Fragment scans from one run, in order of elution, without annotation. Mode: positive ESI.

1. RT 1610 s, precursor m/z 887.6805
  702.7667 <1>
  854.8487 <1>
  855.8458 <1>
  856.8554 <3>
  857.8165 <1>
  871.8422 <1>
  887.6856 <100>

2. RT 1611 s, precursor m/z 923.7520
  399.3868 <30>
  579.3940 <19>
  595.6647 <19>
  637.6727 <35>
  641.4517 <53>
  667.6224 <32>
  669.6018 <34>
  681.4182 <19>
  805.8149 <19>
  835.6580 <22>
  838.7355 <24>
  841.6012 <22>
  851.2498 <21>
  863.1136 <22>
  864.0529 <41>
  864.8079 <100>
  865.7580 <36>
  906.6597 <24>

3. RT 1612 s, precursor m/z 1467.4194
  863.5477 <63>
  875.4878 <89>
  876.8011 <68>
  877.5767 <20>
  878.8058 <34>
  902.4899 <85>
  1045.6716 <11>
  1114.6639 <9>
  1186.8730 <45>
  1188.0593 <26>
  1213.8124 <53>
  1337.6025 <74>
  1407.1627 <88>
  1407.9718 <31>
  1423.1210 <14>
  1431.7454 <33>
  1449.0176 <85>
  1450.4135 <100>

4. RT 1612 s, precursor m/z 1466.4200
  589.6329 <35>
  603.6696 <30>
  617.7001 <43>
  757.5674 <33>
  850.6420 <31>
  859.5146 <28>
  863.8785 <44>
  873.6267 <27>
  875.4424 <26>
  876.6158 <54>
  877.7904 <96>
  893.5352 <21>
  929.4138 <40>
  1157.1547 <51>
  1211.9142 <39>
  1262.5107 <20>
  1448.1949 <51>
  1449.3132 <100>

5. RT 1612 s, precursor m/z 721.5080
  184.0154 <100>
  338.3946 <36>
  364.3495 <18>
  365.3259 <33>
  366.3812 <35>
  383.4536 <19>
  397.2402 <50>
  437.1743 <17>
  463.3344 <21>
  574.5033 <18>
  595.5698 <26>
  597.5886 <21>
  639.4771 <25>
  660.4875 <23>
  661.4850 <47>
  663.4299 <24>
  702.6993 <97>
  703.7028 <99>

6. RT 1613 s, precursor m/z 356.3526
  106.1449 <91>
  109.0893 <68>
  224.1902 <15>
  288.9814 <66>
  312.3763 <77>
  313.2673 <63>
  339.7233 <100>

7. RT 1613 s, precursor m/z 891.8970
  268.3004 <7>
  338.3061 <14>
  341.3531 <100>
  605.5992 <72>

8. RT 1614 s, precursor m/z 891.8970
  268.3141 <5>
  341.6576 <100>
  605.7397 <88>
  606.3613 <30>

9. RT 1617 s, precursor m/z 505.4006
  253.0367 <54>
  263.2390 <9>
  269.1353 <13>
  319.1326 <17>
  375.2891 <21>
  379.3701 <10>
  387.2780 <10>
  417.3056 <11>
  420.4812 <11>
  423.2074 <13>
  445.2427 <29>
  447.3893 <32>
  448.3636 <13>
  463.3895 <11>
  469.5472 <13>
  486.4870 <19>
  487.4500 <100>
  488.4245 <46>

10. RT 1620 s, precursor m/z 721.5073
  170.2218 <17>
  184.0742 <100>
  216.0004 <19>
  305.7017 <18>
  323.9691 <32>
  340.9502 <21>
  354.0699 <23>
  383.9029 <21>
  430.1924 <23>
  430.6918 <22>
  450.0370 <20>
  478.8258 <23>
  546.6824 <23>
  580.9012 <21>
  702.2123 <21>

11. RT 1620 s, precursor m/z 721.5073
  184.1140 <29>
  326.3613 <12>
  338.4027 <24>
  339.2457 <12>
  340.4116 <19>
  397.2881 <25>
  398.4033 <21>
  601.5872 <11>
  603.7781 <12>
  605.4084 <11>
  639.3723 <21>
  660.8464 <14>
  661.7309 <18>
  663.6224 <38>
  677.5856 <14>
  702.8503 <76>
  703.7352 <100>
  704.5841 <21>

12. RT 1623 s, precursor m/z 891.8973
  268.3004 <6>
  338.3060 <15>
  341.3531 <100>
  605.5990 <73>

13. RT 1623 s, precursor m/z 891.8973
  268.3182 <5>
  341.6514 <100>
  605.5701 <49>
  606.1834 <68>

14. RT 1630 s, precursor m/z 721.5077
  184.0593 <50>
  364.2951 <24>
  365.3735 <18>
  366.4296 <19>
  397.4480 <33>
  465.4463 <23>
  547.4205 <18>
  597.5852 <36>
  623.5676 <20>
  639.6942 <17>
  657.7438 <21>
  661.6887 <19>
  663.3696 <39>
  686.5095 <29>
  702.7286 <48>
  703.6345 <100>
  704.4800 <19>
  711.4030 <21>

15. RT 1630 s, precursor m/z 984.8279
  184.0736 <100>
  185.0772 <19>
  186.0782 <5>

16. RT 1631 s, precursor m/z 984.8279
  506.3983 <27>
  702.4346 <33>
  719.9034 <24>
  720.7009 <65>
  730.6150 <30>
  731.5887 <88>
  732.6390 <51>
  733.6549 <29>
  926.8494 <23>
  938.8295 <100>
  953.6292 <29>
  965.8762 <46>
  966.9120 <79>
  967.8281 <46>

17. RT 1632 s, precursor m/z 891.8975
  268.3004 <7>
  338.3061 <16>
  341.3531 <100>
  605.5991 <71>

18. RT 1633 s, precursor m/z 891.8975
  268.3179 <6>
  605.5687 <77>
  606.1689 <100>

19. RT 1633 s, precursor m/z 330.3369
  106.0996 <7>
  119.1143 <18>
  136.1605 <9>
  146.1298 <4>
  169.0344 <11>
  214.1757 <4>
  254.1059 <9>
  260.3170 <6>
  272.2047 <4>
  286.3463 <3>
  330.3337 <100>

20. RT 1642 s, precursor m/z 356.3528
  88.1238 <16>
  111.1267 <12>
  245.0388 <6>
  296.0106 <4>
  337.3251 <17>
  356.3496 <100>

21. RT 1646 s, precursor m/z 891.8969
  268.3004 <6>
  338.3061 <13>
  341.3532 <100>
  605.5992 <74>
  891.8996 <5>

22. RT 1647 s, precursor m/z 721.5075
  184.1366 <38>
  364.4109 <16>
  366.4431 <23>
  382.4658 <100>
  383.4666 <29>
  397.4434 <10>
  454.6666 <10>
  561.8398 <11>
  563.5595 <12>
  580.6006 <13>
  597.5328 <10>
  635.8032 <9>
  660.8638 <53>
  661.7624 <22>
  663.6165 <26>
  689.8047 <9>
  702.9380 <32>
  703.7684 <38>

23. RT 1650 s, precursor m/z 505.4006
  181.0629 <16>
  253.0585 <86>
  283.1935 <9>
  343.0608 <21>
  355.1765 <9>
  378.3352 <12>
  379.4295 <14>
  420.3835 <17>
  423.2072 <51>
  431.3504 <12>
  444.5209 <9>
  445.2772 <27>
  446.4209 <11>
  447.4326 <27>
  487.5276 <100>
  488.3663 <97>
  495.8004 <11>
  496.6833 <40>

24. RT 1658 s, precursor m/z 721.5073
  184.0224 <76>
  364.3596 <32>
  365.4012 <57>
  366.4393 <56>
  382.4181 <41>
  397.2432 <34>
  437.2988 <33>
  491.4629 <32>
  571.9081 <22>
  634.6403 <27>
  653.2443 <29>
  659.6721 <24>
  660.7616 <59>
  661.8486 <53>
  663.5400 <46>
  667.3868 <37>
  702.6459 <100>
  703.5988 <63>

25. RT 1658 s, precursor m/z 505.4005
  225.1563 <20>
  253.0631 <100>
  269.0977 <16>
  281.9566 <27>
  307.1289 <21>
  357.3494 <15>
  375.3941 <14>
  381.4310 <17>
  389.3436 <24>
  417.1601 <16>
  423.1786 <16>
  437.3439 <21>
  445.2636 <37>
  446.3250 <18>
  447.3952 <40>
  486.9208 <15>
  488.5750 <88>
  496.8721 <41>

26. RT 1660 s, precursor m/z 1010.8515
  476.5007 <7>
  504.5103 <63>
  522.4393 <9>
  728.8621 <12>
  746.7010 <100>
  804.9408 <7>
  827.9655 <24>
  907.9551 <7>
  923.1815 <10>
  949.9575 <8>
  951.0293 <63>
  952.0051 <17>
  953.0374 <11>
  964.1131 <7>
  975.0812 <8>
  992.5295 <31>
  993.1735 <13>
  994.0378 <9>

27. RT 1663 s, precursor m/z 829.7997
  95.0857 <8>
  109.1014 <5>
  225.2218 <13>
  272.2972 <9>
  523.4731 <42>
  524.4765 <4>
  570.5485 <100>
  571.5516 <9>

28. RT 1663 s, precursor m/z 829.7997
  523.8354 <100>
  569.8914 <19>
  570.7294 <87>
  571.3875 <35>
  812.7503 <9>

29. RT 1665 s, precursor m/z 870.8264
  243.2109 <53>
  521.6413 <72>
  542.7451 <20>
  549.6580 <10>
  592.8497 <24>
  771.8486 <100>
  810.4612 <30>
  813.0307 <35>
  824.6190 <35>
  827.2420 <70>
  835.2228 <63>
  852.6406 <49>

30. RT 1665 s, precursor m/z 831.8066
  225.2217 <6>
  226.2251 <6>
  272.2967 <5>
  273.3001 <4>
  523.4730 <11>
  524.4758 <33>
  525.4787 <29>
  570.5477 <23>
  571.5511 <78>
  572.5544 <100>

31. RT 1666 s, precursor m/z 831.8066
  523.5364 <10>
  524.5270 <26>
  525.5084 <20>
  570.5865 <35>
  571.5968 <100>
  572.5841 <96>
  814.8582 <6>

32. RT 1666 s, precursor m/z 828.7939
  523.5350 <17>
  545.5521 <14>
  546.5416 <5>
  568.8682 <4>
  569.8658 <100>
  571.5383 <22>
  572.5323 <8>
  573.5380 <5>
  599.5779 <18>
  600.5638 <7>

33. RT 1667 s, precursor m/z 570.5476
  121.0732 <5>
  123.0952 <5>
  135.0686 <12>
  137.0581 <6>
  149.0935 <7>
  225.1821 <55>
  254.3035 <25>
  271.3308 <9>
  272.2999 <100>
  299.2567 <13>
  328.3503 <17>

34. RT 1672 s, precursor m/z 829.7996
  523.5917 <15>
  524.5754 <21>
  570.6735 <49>
  571.6429 <100>
  813.9503 <5>

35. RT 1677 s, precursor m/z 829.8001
  523.5054 <26>
  569.8567 <8>
  570.6229 <100>
  571.5297 <9>
  572.5379 <21>
  573.5261 <10>
  574.5333 <7>
  600.5471 <4>

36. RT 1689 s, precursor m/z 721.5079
  184.1270 <37>
  351.2386 <31>
  352.2496 <73>
  353.2237 <19>
  375.1625 <15>
  382.4123 <21>
  397.3674 <35>
  437.3651 <15>
  465.4201 <17>
  539.5660 <35>
  595.3780 <16>
  609.0126 <19>
  623.6503 <31>
  639.0060 <16>
  663.3401 <54>
  702.8684 <53>
  703.9180 <100>
  704.6751 <17>

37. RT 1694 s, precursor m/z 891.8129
  268.2997 <6>
  338.3057 <13>
  341.3530 <100>
  605.5987 <74>

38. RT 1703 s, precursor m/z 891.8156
  341.3724 <27>
  564.5997 <4>
  577.5767 <5>
  578.5356 <9>
  591.5670 <49>
  592.5386 <100>
  603.5821 <21>
  604.5563 <43>
  605.6075 <44>
  617.5289 <5>
  618.5925 <7>
  874.7324 <15>

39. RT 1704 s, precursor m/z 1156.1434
  268.3008 <10>
  338.3065 <26>
  339.3096 <6>
  605.6000 <100>
  606.6032 <55>

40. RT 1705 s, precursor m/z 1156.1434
  338.3914 <15>
  605.6743 <100>
  606.3103 <69>
  1138.1433 <10>

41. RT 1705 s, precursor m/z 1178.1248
  605.6782 <17>
  840.9882 <78>
  842.0518 <39>
  1160.2975 <99>
  1161.3187 <100>
  1162.3649 <25>

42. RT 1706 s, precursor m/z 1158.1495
  268.3005 <11>
  269.3039 <5>
  338.3061 <26>
  339.3093 <14>
  605.5996 <69>
  606.6025 <100>
  607.6057 <28>

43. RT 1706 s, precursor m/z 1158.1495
  338.3876 <10>
  339.3806 <5>
  605.8594 <100>
  606.6353 <77>
  607.3499 <79>
  1139.1407 <12>
  1140.1907 <5>

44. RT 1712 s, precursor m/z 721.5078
  184.1423 <38>
  338.7636 <14>
  353.3602 <100>
  397.4796 <66>
  463.5079 <22>
  540.6861 <16>
  586.4537 <15>
  589.6389 <30>
  636.7352 <25>
  661.3489 <33>
  663.5295 <52>
  679.6170 <14>
  682.1389 <13>
  698.7111 <14>
  701.9466 <23>
  702.8306 <65>
  703.7157 <80>
  704.7474 <16>

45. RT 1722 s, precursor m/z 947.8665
  268.2889 <9>
  581.7766 <9>
  619.6801 <8>
  621.6598 <9>
  627.6934 <13>
  633.8815 <13>
  641.7678 <25>
  649.7668 <9>
  661.8549 <21>
  663.7178 <100>
  665.7857 <30>
  667.5379 <10>
  677.6794 <11>
  695.4017 <12>
  709.7771 <19>
  759.9458 <8>
  888.0172 <11>
  931.0095 <9>

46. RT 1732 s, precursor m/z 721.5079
  184.1329 <85>
  239.1768 <28>
  397.4243 <100>
  463.2269 <27>
  479.4578 <28>
  481.2893 <28>
  553.2416 <40>
  580.6834 <46>
  591.4031 <27>
  597.7180 <27>
  623.5485 <36>
  661.5346 <65>
  663.6349 <76>
  679.0372 <74>
  690.5371 <32>
  691.7340 <37>
  702.6503 <93>
  703.7255 <74>

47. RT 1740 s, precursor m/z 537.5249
  113.0730 <15>
  123.0818 <12>
  127.1550 <16>
  137.1406 <6>
  155.2018 <22>
  165.1504 <6>
  169.1961 <24>
  225.2133 <30>
  239.2683 <24>
  257.3102 <7>
  263.2913 <36>
  281.2085 <100>
  282.3053 <6>
  297.2632 <35>
  299.3691 <8>
  455.1685 <4>
  504.3102 <6>
  519.9966 <15>

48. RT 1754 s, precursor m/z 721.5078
  184.1903 <100>
  352.1831 <28>
  364.3934 <22>
  379.1748 <26>
  397.3701 <49>
  411.6867 <23>
  464.5643 <22>
  553.3834 <29>
  585.1811 <24>
  597.5582 <26>
  605.5264 <22>
  623.5943 <28>
  639.3988 <65>
  647.4984 <30>
  661.4505 <73>
  663.5660 <51>
  702.6844 <53>
  703.6116 <54>

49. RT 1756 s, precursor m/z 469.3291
  329.2682 <100>
  387.3191 <11>
  409.0961 <7>
  411.1388 <19>
  451.3880 <7>
  452.4955 <7>

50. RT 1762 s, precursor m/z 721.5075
  184.0328 <100>
  303.1415 <29>
  397.2673 <54>
  427.4100 <28>
  443.2508 <24>
  525.2924 <23>
  579.1899 <33>
  605.4730 <43>
  636.7444 <26>
  639.2402 <75>
  660.4525 <29>
  661.3405 <85>
  663.4386 <50>
  683.7212 <28>
  702.6751 <57>
  703.3587 <91>
  704.7878 <42>
  712.5969 <36>

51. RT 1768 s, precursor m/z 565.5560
  113.0794 <17>
  127.0619 <22>
  141.1237 <29>
  155.1605 <22>
  169.1828 <28>
  183.0730 <27>
  197.1998 <13>
  239.1920 <19>
  253.1860 <36>
  281.2464 <53>
  282.3044 <11>
  291.2848 <37>
  297.2442 <50>
  309.2208 <100>
  325.3893 <11>
  327.3969 <12>
  483.2054 <9>
  547.4643 <17>

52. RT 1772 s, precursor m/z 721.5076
  184.0441 <18>
  365.4308 <18>
  383.2816 <23>
  395.2516 <19>
  397.4008 <86>
  443.4096 <18>
  465.5050 <18>
  506.5714 <19>
  541.5445 <41>
  579.0602 <22>
  625.3383 <17>
  633.5594 <23>
  637.0281 <17>
  639.3144 <30>
  661.4099 <73>
  663.3937 <100>
  702.8376 <99>
  703.8118 <64>

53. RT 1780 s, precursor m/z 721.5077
  184.1412 <58>
  397.4613 <57>
  463.4557 <23>
  499.4345 <23>
  533.5422 <25>
  561.3734 <21>
  575.6378 <21>
  583.6866 <21>
  593.3303 <22>
  597.5706 <57>
  617.8475 <27>
  636.3055 <28>
  639.3710 <98>
  653.2952 <27>
  661.5698 <78>
  663.5582 <59>
  702.7250 <55>
  703.7246 <100>

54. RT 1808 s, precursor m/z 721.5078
  184.1144 <45>
  397.3311 <100>
  414.9896 <27>
  443.1338 <22>
  463.2292 <22>
  465.3411 <22>
  581.4523 <23>
  605.5086 <19>
  637.6706 <23>
  639.2086 <42>
  653.1162 <48>
  660.7906 <28>
  661.4004 <64>
  663.4947 <75>
  684.0762 <26>
  690.9086 <19>
  702.7418 <39>
  703.5778 <37>

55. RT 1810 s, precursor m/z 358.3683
  88.0915 <7>
  106.1281 <19>
  109.1103 <3>
  268.3249 <12>
  273.0473 <5>
  305.1899 <9>
  339.3989 <32>
  340.3792 <69>
  341.2365 <14>
  358.3726 <100>

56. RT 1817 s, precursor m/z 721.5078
  184.0745 <35>
  397.3057 <65>
  425.3250 <13>
  483.1180 <17>
  521.3776 <14>
  533.4285 <15>
  567.3646 <16>
  581.3879 <36>
  593.2148 <14>
  636.9498 <23>
  638.4150 <14>
  639.2175 <42>
  647.5716 <21>
  653.3021 <18>
  661.3463 <40>
  663.3507 <100>
  675.4246 <26>
  703.6790 <59>

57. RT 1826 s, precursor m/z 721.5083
  183.9553 <49>
  397.1625 <41>
  443.1667 <25>
  465.3083 <22>
  571.2162 <26>
  579.1990 <25>
  580.2842 <39>
  597.4424 <31>
  603.1710 <32>
  636.0195 <30>
  636.6439 <22>
  639.0220 <68>
  653.2443 <32>
  661.3917 <51>
  663.4939 <100>
  691.4909 <23>
  702.7685 <71>
  703.6902 <73>

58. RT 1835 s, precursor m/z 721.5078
  184.1091 <28>
  397.3133 <65>
  401.4565 <30>
  512.9486 <17>
  533.4799 <28>
  557.3829 <28>
  581.2568 <22>
  595.2793 <30>
  601.5207 <17>
  629.0815 <24>
  636.3292 <31>
  638.9432 <37>
  653.2289 <100>
  661.1071 <50>
  662.8057 <45>
  663.5327 <43>
  703.3695 <51>
  704.4361 <20>

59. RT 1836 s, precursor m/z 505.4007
  253.1103 <31>
  295.0180 <16>
  377.9346 <25>
  389.3122 <19>
  391.3256 <30>
  423.1451 <63>
  431.3819 <17>
  437.0311 <39>
  444.3771 <16>
  445.2364 <44>
  446.2188 <18>
  447.4019 <27>
  448.1317 <18>
  475.6696 <17>
  487.5387 <100>
  488.3867 <43>
  489.0248 <20>
  497.1736 <60>

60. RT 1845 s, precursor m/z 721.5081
  184.1294 <30>
  325.2411 <17>
  364.3889 <20>
  397.4108 <62>
  415.2939 <18>
  437.2422 <42>
  493.4732 <32>
  577.1583 <40>
  581.2111 <29>
  597.5149 <21>
  601.5629 <25>
  605.2426 <23>
  639.2491 <58>
  653.1747 <61>
  661.4528 <51>
  663.4962 <58>
  702.7991 <66>
  703.6986 <100>

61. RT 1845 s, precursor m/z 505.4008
  307.1279 <17>
  329.3136 <22>
  355.2756 <14>
  361.4035 <21>
  407.3080 <14>
  417.2669 <16>
  423.0371 <55>
  424.0889 <20>
  431.2457 <15>
  437.0526 <28>
  445.1596 <48>
  446.2876 <24>
  447.2014 <57>
  458.4775 <26>
  469.2017 <15>
  487.5353 <61>
  488.4949 <100>
  496.8802 <14>

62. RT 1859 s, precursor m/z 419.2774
  149.1337 <9>
  187.0649 <4>
  253.1596 <6>
  255.0196 <61>
  268.9396 <100>
  275.0178 <12>
  293.1694 <11>
  303.3265 <5>
  336.3730 <16>
  337.0951 <14>
  351.1126 <10>
  358.9876 <13>
  361.1320 <6>
  363.3203 <6>
  401.3281 <10>
  402.3981 <9>

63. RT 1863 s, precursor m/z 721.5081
  184.1407 <45>
  397.3896 <35>
  437.3381 <19>
  465.3747 <18>
  571.3016 <18>
  581.2996 <19>
  587.0511 <19>
  595.2025 <20>
  597.3547 <32>
  635.9441 <23>
  636.5906 <25>
  639.3085 <100>
  653.1628 <57>
  661.0505 <41>
  663.2627 <45>
  702.9250 <30>
  703.7332 <43>
  704.5687 <35>

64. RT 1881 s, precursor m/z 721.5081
  183.9595 <17>
  397.3936 <36>
  415.3307 <16>
  437.1168 <26>
  481.4800 <16>
  491.3779 <15>
  557.2621 <21>
  581.5897 <50>
  597.5786 <33>
  636.3540 <23>
  638.7153 <36>
  639.3675 <100>
  653.2132 <78>
  659.6904 <17>
  661.5489 <69>
  663.4890 <58>
  703.4783 <81>
  704.4871 <27>

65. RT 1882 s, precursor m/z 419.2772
  85.1201 <5>
  127.0887 <13>
  149.1149 <15>
  247.2565 <4>
  254.9981 <79>
  269.0042 <100>
  275.1824 <19>
  293.2478 <9>
  301.2052 <4>
  331.3259 <6>
  337.2806 <24>
  351.1055 <10>
  359.3887 <9>
  361.2703 <4>
  383.3204 <6>

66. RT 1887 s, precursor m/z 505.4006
  255.1051 <28>
  275.2828 <20>
  329.3455 <28>
  341.2739 <39>
  363.1569 <17>
  365.1058 <44>
  371.2427 <37>
  375.4252 <20>
  417.1447 <24>
  423.1564 <100>
  423.9759 <22>
  437.2135 <22>
  445.2389 <73>
  447.2619 <91>
  474.9941 <23>
  486.7134 <21>
  488.5204 <51>
  496.9819 <44>

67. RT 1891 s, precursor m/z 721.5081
  364.3840 <97>
  397.3149 <65>
  437.2835 <26>
  469.1381 <44>
  493.1586 <38>
  571.2147 <72>
  579.6317 <25>
  584.6479 <27>
  595.6041 <27>
  638.4247 <25>
  639.1685 <90>
  653.1526 <33>
  661.5316 <100>
  663.2227 <90>
  685.6102 <56>
  703.1776 <45>
  704.0447 <54>
  704.9084 <25>

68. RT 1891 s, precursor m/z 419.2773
  127.1333 <9>
  149.0789 <8>
  254.9601 <100>
  268.9736 <100>
  275.2585 <10>
  292.7683 <5>
  334.3260 <4>
  337.2017 <18>
  351.0854 <8>
  359.2636 <6>
  361.2622 <10>
  384.6552 <5>
  401.3214 <9>
  402.2604 <9>

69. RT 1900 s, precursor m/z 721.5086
  184.0057 <26>
  312.3409 <16>
  364.3453 <13>
  397.2798 <19>
  557.1303 <18>
  571.4402 <28>
  581.4056 <12>
  585.1865 <15>
  601.6865 <17>
  636.4547 <33>
  639.1679 <100>
  653.0949 <38>
  661.4808 <65>
  663.4149 <24>
  675.0146 <18>
  702.9866 <22>
  703.8565 <27>
  704.6749 <14>

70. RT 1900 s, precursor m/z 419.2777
  85.1191 <4>
  127.0367 <12>
  148.9906 <14>
  254.9303 <77>
  268.9695 <100>
  293.1879 <13>
  336.8552 <29>
  337.7138 <5>
  351.1689 <5>
  359.0597 <12>
  361.1865 <7>
  363.2474 <7>
  383.2433 <5>
  401.3351 <15>
  402.4155 <5>

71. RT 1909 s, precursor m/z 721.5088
  184.1059 <56>
  328.3221 <24>
  397.3091 <43>
  437.2553 <58>
  557.3373 <24>
  579.5699 <20>
  581.2913 <46>
  597.5524 <20>
  623.4395 <30>
  636.4054 <26>
  639.2650 <100>
  653.5742 <38>
  661.6430 <76>
  662.7637 <24>
  663.5428 <49>
  702.7192 <20>
  703.8095 <70>
  712.7041 <20>

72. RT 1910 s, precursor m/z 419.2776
  127.1014 <5>
  149.0395 <8>
  254.9327 <71>
  269.0104 <100>
  275.1248 <10>
  293.1702 <11>
  301.2392 <5>
  337.2344 <21>
  351.0676 <13>
  361.2716 <7>
  401.4080 <13>
  402.3635 <4>

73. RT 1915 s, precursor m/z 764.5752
  335.7397 <10>
  479.0230 <12>
  538.1372 <9>
  590.8124 <9>
  607.4394 <10>
  615.0597 <20>
  629.0146 <10>
  640.7137 <10>
  679.4960 <11>
  682.4339 <24>
  683.3560 <13>
  696.2079 <28>
  696.8900 <17>
  704.1855 <16>
  706.2517 <15>
  745.5521 <19>
  746.6463 <100>
  747.6766 <14>

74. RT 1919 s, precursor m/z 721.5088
  184.1456 <39>
  338.3918 <36>
  397.4178 <85>
  437.3087 <45>
  465.4174 <40>
  539.4864 <40>
  563.4825 <32>
  571.3253 <33>
  584.9429 <35>
  597.4295 <48>
  636.4584 <33>
  639.2495 <89>
  653.1606 <100>
  661.3629 <60>
  663.4476 <59>
  702.8818 <55>
  703.7314 <89>
  704.6376 <29>

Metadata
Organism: Homo sapiens
Instrument: LTQ Orbitrap Velos
Study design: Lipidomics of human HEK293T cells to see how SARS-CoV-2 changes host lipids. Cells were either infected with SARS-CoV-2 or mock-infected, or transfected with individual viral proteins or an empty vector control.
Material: cells
Time: 48 h
Treatment: viral protein NSP2 plasmid
Strain: HEK293T
Data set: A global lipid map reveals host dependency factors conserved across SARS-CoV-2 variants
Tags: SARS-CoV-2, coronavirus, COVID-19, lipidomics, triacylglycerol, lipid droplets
